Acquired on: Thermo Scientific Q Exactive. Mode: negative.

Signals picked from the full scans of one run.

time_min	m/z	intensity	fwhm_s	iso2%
12.91	140.964	6.8e4	41	-
13.01	99.006	3.1e5	88	-
13.01	145.014	1.6e5	15	-
13.01	141.070	9.3e4	25	-
13.04	357.109	1.5e5	10	-
13.04	181.009	1.4e5	38	-
13.04	204.970	1.0e5	38	-
13.04	280.957	4.1e4	37	-
13.06	80.917	4.8e4	54	-
13.09	90.971	1.4e5	44	-
13.09	114.934	8.1e4	54	-
13.11	143.991	1.4e5	40	-
13.11	115.004	1.0e5	9	-
13.13	256.995	2.1e5	28	-
13.13	299.006	2.1e5	19	-
13.13	223.020	1.3e5	62	-
13.13	283.028	1.1e5	18	-
13.13	381.009	9.3e4	18	-
13.13	246.981	9.3e4	43	-
13.13	338.998	7.2e4	18	-
13.13	322.967	6.2e4	25	-
13.13	236.992	5.6e4	51	-
13.13	463.012	4.1e4	10	-
13.16	132.982	3.1e5	84	-
13.16	173.957	7.1e4	62	-
13.16	374.992	5.1e4	15	-
13.18	313.931	1.6e5	67	-
13.18	237.950	4.0e4	51	-
13.21	298.022	7.6e4	27	-
13.21	216.900	4.7e4	12	-
13.23	358.043	9.0e4	29	-
13.23	217.104	5.4e4	52	-
13.23	186.052	4.4e4	10	-
13.26	145.050	2.9e5	12	-
13.26	77.015	2.3e5	23	-
13.26	174.008	1.7e5	27	-
13.26	176.009	1.3e5	23	-
13.26	190.037	1.1e5	30	-
13.26	222.036	8.9e4	30	-
13.26	224.803	8.0e4	71	-
13.26	88.040	7.8e4	14	-
13.26	303.055	4.1e4	23	-
13.28	216.019	2.5e5	26	-
13.28	146.908	2.0e5	135	-
13.28	201.071	1.9e5	20	-
13.28	281.073	1.3e5	23	-
13.28	341.094	9.1e4	21	-
13.28	302.119	7.2e4	17	-
13.28	535.154	6.9e4	11	-
13.28	234.976	6.6e4	88	-
13.28	178.006	5.7e4	23	-
13.28	357.059	5.6e4	23	-
13.28	425.123	5.5e4	23	-
13.28	422.113	4.9e4	19	-
13.28	275.065	4.7e4	14	-
13.28	293.028	4.7e4	30	-
13.28	122.025	4.0e4	51	-
13.30	275.056	1.8e5	21	-
13.30	400.131	1.2e5	16	-
13.30	476.117	8.5e4	21	-
13.30	145.062	6.6e4	22	-
13.30	416.096	5.6e4	19	-
13.30	127.076	4.2e4	46	-
13.30	287.104	4.1e4	6	-
13.33	276.040	3.6e5	21	-
13.33	335.077	1.6e5	19	-
13.33	303.131	1.6e5	19	-
13.33	394.114	1.3e5	16	-
13.33	294.013	1.3e5	23	-
13.33	319.099	1.1e5	19	-
13.33	237.109	1.1e5	14	-
13.33	417.080	9.3e4	24	-
13.33	76.012	7.7e4	70	-
13.33	200.041	7.6e4	24	-
13.33	224.165	7.5e4	94	-
13.33	356.171	6.6e4	34	-
13.33	256.086	5.8e4	29	-
13.33	105.955	5.1e4	76	-
13.33	196.061	4.7e4	20	-
13.33	335.062	4.1e4	20	-
13.33	314.945	4.1e4	63	-
13.35	147.946	4.3e5	144	-
13.35	218.006	3.2e5	72	-
13.35	305.079	2.2e5	14	-
13.35	293.016	1.5e5	23	-
13.35	385.131	1.3e5	16	-
13.35	220.996	1.1e5	72	-
13.35	376.110	1.1e5	21	-
13.35	158.043	1.0e5	27	-
13.35	140.963	9.7e4	30	-
13.35	350.122	9.6e4	13	-
13.35	221.030	8.4e4	39	-
13.35	316.052	8.1e4	21	-
13.35	317.129	8.1e4	16	-
13.35	216.830	7.5e4	24	-
13.35	216.901	6.4e4	52	-
13.35	136.040	5.8e4	134	-
13.35	125.855	5.1e4	20	-
13.35	175.996	5.0e4	76	-
13.35	446.119	4.4e4	13	-
